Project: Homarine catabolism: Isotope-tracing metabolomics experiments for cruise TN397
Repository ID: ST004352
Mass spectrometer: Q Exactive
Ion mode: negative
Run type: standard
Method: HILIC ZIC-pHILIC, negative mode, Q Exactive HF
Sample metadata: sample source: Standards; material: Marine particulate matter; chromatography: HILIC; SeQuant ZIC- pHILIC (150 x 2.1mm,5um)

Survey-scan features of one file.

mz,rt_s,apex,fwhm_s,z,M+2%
135.030,403,1.8e5,14,-,-
135.055,403,1.7e5,25,-,-
185.083,403,1.6e5,22,-,-
100.929,403,1.1e5,5,-,-
123.019,403,1.1e5,8,-,-
61.037,403,1.0e5,5,-,-
123.989,403,6.8e4,8,-,-
63.999,404,8.4e4,8,-,-
193.073,404,5.3e4,11,-,-
96.008,405,1.5e5,11,-,-
205.160,405,1.4e5,32,-,-
80.916,405,1.2e5,19,-,-
204.089,405,1.1e5,14,-,-
101.043,406,2.6e5,11,-,-
228.070,406,5.8e4,7,-,-
95.979,407,5.1e5,189,-,-
168.049,407,1.6e5,63,-,-
76.003,407,1.4e5,13,-,-
84.027,407,8.5e4,14,-,-
95.060,407,8.5e4,10,-,-
122.071,407,7.9e4,13,-,-
184.007,408,1.2e5,39,-,-
207.088,408,1.1e5,6,-,-
143.035,408,8.5e4,8,-,-
239.140,408,8.2e4,16,-,-
85.040,408,7.7e4,22,-,-
100.761,409,1.2e5,10,-,-
63.999,409,1.2e5,42,-,-
210.079,410,9.3e4,11,-,-
61.004,411,1.2e5,6,-,-
87.019,411,7.4e4,23,-,-
154.947,412,8.3e4,13,-,-
284.268,412,7.4e4,23,-,-
84.044,412,6.4e4,5,-,-
87.044,413,4.2e5,93,-,-
154.087,413,9.4e4,16,-,-
160.062,414,2.2e5,16,-,-
104.024,414,1.1e5,29,-,-
115.050,414,1.1e5,11,-,-
112.039,414,1.0e5,7,-,-
126.904,414,8.9e4,14,-,-
141.001,414,8.6e4,15,-,-
88.003,414,6.9e4,15,-,-
110.024,414,6.7e4,7,-,-
151.051,414,6.7e4,10,-,-
68.024,414,6.6e4,8,-,-
187.073,414,5.1e4,6,-,-
96.959,418,9.6e4,16,-,-
101.043,418,9.2e4,7,-,-
172.957,419,2.7e5,28,-,-
148.043,420,1.7e5,6,-,-
188.057,420,5.0e4,7,-,-
101.077,421,8.7e4,14,-,-
213.089,422,6.4e4,7,-,-
147.048,422,5.5e4,15,-,-
84.027,425,6.6e4,12,-,-
96.984,426,8.9e4,36,-,-
95.975,426,8.0e4,25,-,-
76.987,429,4.0e5,5,-,-
73.016,429,9.8e4,10,-,-
143.036,429,4.9e4,6,-,-
95.060,430,9.8e4,5,-,-
98.035,430,9.3e4,6,-,-
109.051,430,7.4e4,9,-,-
173.006,430,6.0e4,8,-,-
164.082,430,5.6e4,7,-,-
170.996,431,1.1e5,37,-,-
137.046,431,7.3e4,6,-,-
61.036,432,1.6e5,6,-,-
345.973,432,1.3e5,11,-,-
79.956,432,7.9e4,9,-,-
289.093,432,7.2e4,13,-,-
198.023,432,4.3e4,9,-,-
101.005,433,9.1e4,13,-,-
135.970,433,8.8e4,41,-,-
61.009,433,6.5e4,4,-,-
203.093,436,1.1e5,17,-,-
150.030,436,4.6e4,9,-,-
98.035,436,1.6e5,10,-,-
103.020,436,1.4e5,7,-,-
76.987,438,3.4e5,8,-,-
69.008,438,2.5e5,17,-,-
103.058,438,1.7e5,16,-,-
138.030,438,1.2e5,19,-,-
213.073,438,1.1e5,16,-,-
61.998,439,1.7e5,33,-,-
108.056,440,3.6e5,15,-,-
125.035,440,2.7e5,18,-,-
152.046,440,2.6e5,4,-,-
84.019,440,2.5e5,19,-,-
161.046,440,2.3e5,18,-,-
140.071,440,2.3e5,7,-,-
187.062,440,2.2e5,13,-,-
112.051,440,2.1e5,10,-,-
113.035,440,2.1e5,30,-,-
184.062,440,2.1e5,10,-,-
207.088,440,1.9e5,6,-,-
139.050,440,1.9e5,19,-,-
161.083,440,1.7e5,19,-,-
285.110,440,1.7e5,15,-,-
198.078,440,1.6e5,18,-,-
178.062,440,1.6e5,16,-,-
84.027,440,1.5e5,16,-,-
158.046,440,1.4e5,26,-,-
104.024,440,1.3e5,17,-,-
164.082,440,1.2e5,16,-,-
151.051,440,1.0e5,13,-,-
226.899,440,7.5e4,13,-,-
101.076,440,6.9e4,7,-,-
216.089,441,1.3e5,16,-,-
76.003,441,9.7e4,7,-,-
154.086,441,8.9e4,25,-,-
93.045,441,8.0e4,21,-,-
138.019,441,7.9e4,48,-,-
61.036,442,1.5e5,20,-,-
61.036,442,1.0e5,44,-,-
112.015,442,6.3e4,13,-,-
189.078,443,2.6e5,18,-,-
102.984,443,2.3e5,11,-,-
213.089,443,1.2e5,13,-,-
173.046,443,1.1e5,17,-,-
471.944,443,1.0e5,14,-,-
103.310,443,9.7e4,15,-,-
102.769,443,8.3e4,14,-,-
200.057,443,6.0e4,17,-,-
169.051,443,5.1e4,28,-,-
103.094,444,1.6e5,11,-,-
123.019,445,1.1e5,34,-,-
201.078,445,1.1e5,22,-,-
204.088,445,9.3e4,21,-,-
176.057,445,7.7e4,15,-,-
147.075,445,6.4e4,9,-,-
191.057,445,5.3e4,13,-,-
61.017,446,5.0e5,14,-,-
131.090,446,1.4e5,15,-,-
185.083,446,1.1e5,10,-,-
80.024,447,1.1e5,6,-,-
171.067,447,4.6e5,15,-,-
97.040,447,4.3e5,18,-,-
147.067,447,4.2e5,19,-,-
108.019,447,4.0e5,15,-,-
98.024,447,3.7e5,37,-,-
138.066,447,3.3e5,17,-,-
162.067,447,3.2e5,10,-,-
76.987,447,3.1e5,4,-,-
149.046,447,3.0e5,26,-,-
177.078,447,2.8e5,14,-,-
134.071,447,2.5e5,18,-,-
160.062,447,2.4e5,8,-,-
202.073,447,2.0e5,19,-,-
172.062,447,2.0e5,16,-,-
137.035,447,1.9e5,19,-,-
135.055,447,1.9e5,15,-,-
110.043,447,1.9e5,4,-,-
133.040,447,1.8e5,20,-,-
94.040,447,1.8e5,17,-,-
126.066,447,1.7e5,8,-,-
151.062,447,1.6e5,4,-,-
165.078,447,1.5e5,16,-,-
72.992,447,1.5e5,26,-,-
166.062,447,1.4e5,16,-,-
94.004,447,1.4e5,21,-,-
200.094,447,1.3e5,14,-,-
133.059,447,1.3e5,29,-,-
137.046,447,1.1e5,18,-,-
109.051,447,1.1e5,15,-,-
100.003,447,9.9e4,8,-,-
99.055,447,8.9e4,14,-,-
122.071,447,8.7e4,30,-,-
193.073,447,8.7e4,10,-,-
125.071,447,8.6e4,11,-,-
155.045,447,8.5e4,8,-,-
139.062,447,8.2e4,9,-,-
147.030,447,7.6e4,4,-,-
110.024,447,7.1e4,26,-,-
123.030,447,4.7e4,7,-,-
90.009,448,3.8e5,13,-,-
112.039,448,1.2e5,18,-,-
151.051,448,9.9e4,8,-,-
115.050,448,9.2e4,10,-,-
93.020,448,8.1e4,10,-,-
61.005,449,9.3e4,10,-,-
184.045,449,9.0e4,13,-,-
115.029,449,7.1e4,8,-,-
101.005,449,5.7e4,13,-,-
239.140,450,6.2e4,25,-,-
152.002,451,2.8e5,12,-,-
116.034,451,1.6e5,25,-,-
118.941,451,1.0e5,13,-,-
284.268,451,6.2e4,35,-,-
95.979,452,4.4e5,6,-,-
168.033,452,1.7e5,13,-,-
289.093,452,1.2e5,10,-,-
214.080,452,9.2e4,32,-,-
349.111,452,6.1e4,8,-,-
79.956,453,1.0e5,14,-,-
78.966,453,5.7e4,5,-,-
114.935,455,5.7e4,24,-,-
147.048,456,1.4e5,14,-,-
213.074,456,1.1e5,9,-,-
337.906,456,4.9e4,10,-,-
257.939,456,4.8e4,13,-,-
101.076,457,6.4e4,15,-,-
194.906,459,5.5e4,6,-,-
235.953,459,4.5e4,7,-,-
320.011,460,3.8e4,10,-,-
104.034,461,5.7e4,10,-,-
173.957,462,4.2e4,14,-,-
61.017,463,4.0e5,8,-,-
61.001,463,3.8e5,5,-,-
99.055,464,4.1e4,10,-,-
61.027,465,8.6e4,18,-,-
111.019,466,4.8e5,27,-,-
164.035,466,4.3e4,25,-,-
76.987,466,2.6e5,5,-,-
138.066,466,1.9e5,7,-,-
177.078,466,1.6e5,5,-,-
149.046,466,1.5e5,5,-,-
189.078,466,1.5e5,12,-,-
125.035,466,1.4e5,21,-,-
84.027,466,7.5e4,8,-,-
164.082,466,7.0e4,6,-,-
203.093,466,5.8e4,14,-,-
204.088,466,5.8e4,54,-,-
188.057,466,5.7e4,7,-,-
235.121,466,5.7e4,37,-,-
179.057,466,5.5e4,23,-,-
191.057,466,4.9e4,6,-,-
112.014,466,4.8e4,9,-,-
147.067,468,3.2e5,5,-,-
89.013,468,1.6e5,9,-,-
229.085,468,4.2e4,7,-,-
77.968,468,6.3e4,26,-,-
119.035,468,4.0e4,10,-,-
176.990,469,1.4e5,14,-,-
207.088,470,7.3e4,8,-,-
205.073,470,3.9e4,13,-,-
115.003,471,4.4e4,12,-,-
105.045,473,5.2e5,9,-,-
146.071,473,4.2e5,6,-,-
172.062,473,2.1e5,10,-,-
95.060,473,1.1e5,5,-,-
158.046,473,9.9e4,18,-,-
183.067,473,9.3e4,8,-,-
214.081,473,9.0e4,30,-,-
238.991,473,8.4e4,13,-,-
156.056,473,7.4e4,23,-,-
201.078,473,6.7e4,29,-,-
178.062,473,6.7e4,9,-,-
115.029,473,6.5e4,18,-,-
93.019,473,6.3e4,9,-,-
143.035,473,6.1e4,10,-,-
228.089,473,6.1e4,11,-,-
82.960,473,5.8e4,77,-,-
155.036,473,5.7e4,9,-,-
211.074,473,5.4e4,8,-,-
154.061,473,4.5e4,19,-,-
149.083,473,4.4e4,8,-,-
137.071,473,4.0e4,8,-,-
93.008,474,2.5e5,6,-,-
140.046,474,8.8e4,26,-,-
228.070,474,6.1e4,18,-,-
239.106,474,4.6e4,32,-,-
115.006,474,3.8e4,7,-,-
76.987,475,4.6e5,4,-,-
66.009,475,4.6e5,5,-,-
67.029,475,2.1e5,5,-,-
76.003,475,1.7e5,4,-,-
79.029,475,7.5e4,43,-,-
94.004,475,6.3e4,10,-,-
150.030,475,6.2e4,16,-,-
129.030,475,5.4e4,25,-,-
61.043,475,4.9e4,9,-,-
176.057,475,3.7e4,6,-,-
97.065,476,1.1e5,30,-,-
135.944,477,3.9e5,174,-,-
146.054,477,4.8e4,16,-,-
140.918,478,4.7e5,10,-,-
100.003,478,6.2e4,48,-,-
303.887,478,5.6e4,11,-,-
84.044,478,3.8e4,6,-,-
142.916,479,4.9e5,9,-,-
73.016,479,7.5e4,35,-,-
301.889,479,6.3e4,10,-,-
284.980,479,5.5e4,4,-,-
96.044,479,4.2e4,13,-,-
76.987,480,4.1e5,4,-,-
254.882,480,1.4e5,9,-,-
148.062,480,6.8e4,12,-,-
122.071,480,6.5e4,16,-,-
151.062,480,6.2e4,16,-,-
225.089,480,5.8e4,9,-,-
115.050,480,4.8e4,14,-,-
114.935,480,4.7e4,14,-,-
191.057,480,4.2e4,7,-,-
252.884,481,1.3e5,10,-,-
264.109,481,1.2e5,21,-,-
185.045,481,8.9e4,36,-,-
202.108,481,7.6e4,20,-,-
93.045,482,3.0e5,4,-,-
167.053,482,3.7e4,7,-,-
213.074,483,9.7e4,18,-,-
115.006,483,3.6e4,15,-,-
61.001,487,2.0e5,16,-,-
269.079,487,4.8e4,11,-,-
61.998,488,1.3e5,66,-,-
126.030,488,4.4e4,6,-,-
78.966,489,4.6e4,10,-,-
112.985,489,3.7e4,14,-,-
141.055,490,6.0e4,19,-,-
190.062,490,5.8e4,6,-,-
191.057,490,4.4e4,18,-,-
137.940,491,1.8e5,87,-,-
535.155,491,8.2e4,8,-,-
115.050,491,4.2e4,11,-,-
135.030,492,4.1e5,14,-,-
289.056,492,6.4e4,13,-,-
211.073,492,5.1e4,9,-,-
268.070,493,5.7e4,17,-,-
200.031,493,5.1e4,12,-,-
117.928,493,3.8e4,5,-,-
61.017,494,3.3e5,5,-,-
80.011,494,5.4e4,44,-,-
478.161,495,6.8e4,12,-,-
156.056,496,6.8e4,30,-,-
112.051,496,5.5e4,10,-,-
115.003,496,4.9e4,6,-,-
214.081,498,9.4e4,30,-,-
77.969,500,5.9e4,10,-,-
76.987,501,3.5e5,4,-,-
178.062,501,7.1e4,31,-,-
61.043,502,5.9e4,10,-,-
99.055,502,4.2e4,12,-,-
79.956,503,4.1e4,5,-,-
114.935,504,4.5e4,12,-,-
61.017,505,5.1e5,6,-,-
74.993,505,1.7e5,35,-,-
228.070,505,4.5e4,7,-,-
134.960,505,3.9e4,8,-,-
61.001,506,3.3e5,5,-,-
84.019,506,1.1e5,7,-,-
320.048,506,7.2e4,12,-,-
101.034,506,5.7e4,8,-,-
137.071,506,4.0e4,9,-,-
122.071,506,3.7e4,21,-,-
84.044,507,5.5e4,7,-,-
157.011,507,5.0e4,16,-,-
115.050,507,4.1e4,8,-,-
117.928,507,4.0e4,8,-,-
61.017,508,3.4e5,17,-,-
202.073,508,9.6e4,28,-,-
61.027,508,8.9e4,9,-,-
164.046,508,7.8e4,18,-,-
126.030,508,4.8e4,21,-,-
137.054,508,4.2e4,14,-,-
239.106,508,4.2e4,11,-,-
122.035,509,3.3e5,22,-,-
198.078,509,1.2e5,17,-,-
61.036,509,9.6e4,27,-,-
142.040,509,6.7e4,9,-,-
94.040,509,6.4e4,57,-,-
91.039,509,5.4e4,41,-,-
196.062,509,5.2e4,12,-,-
143.035,509,5.0e4,13,-,-
108.044,509,4.5e4,11,-,-
171.138,509,4.5e4,11,-,-
201.078,510,6.2e4,13,-,-
230.104,510,4.7e4,11,-,-
190.062,511,8.8e4,10,-,-
123.067,511,6.7e4,30,-,-
199.062,511,4.8e4,4,-,-
151.051,511,4.2e4,35,-,-
160.051,512,9.9e4,11,-,-
148.062,512,6.4e4,22,-,-
225.089,512,6.1e4,52,-,-
210.078,512,5.5e4,17,-,-
284.268,512,5.5e4,29,-,-
242.104,512,5.5e4,24,-,-
228.089,512,5.4e4,13,-,-
176.082,512,4.9e4,25,-,-
188.057,512,4.6e4,22,-,-
155.035,512,3.7e4,6,-,-
136.039,513,2.0e5,14,-,-
214.080,513,8.7e4,13,-,-
77.968,513,6.2e4,27,-,-
140.071,513,4.4e4,14,-,-
117.045,513,4.1e4,18,-,-
200.057,513,4.0e4,9,-,-
337.907,514,5.3e4,19,-,-
471.944,514,5.1e4,16,-,-
137.046,514,4.9e4,5,-,-
273.098,515,5.4e4,22,-,-
228.070,515,4.1e4,17,-,-
124.003,515,3.7e4,11,-,-
203.093,516,5.3e4,34,-,-
213.089,516,4.7e4,8,-,-
122.035,517,3.0e5,5,-,-
170.996,517,1.3e5,120,-,-
116.034,517,5.0e4,37,-,-
154.050,517,4.7e4,14,-,-
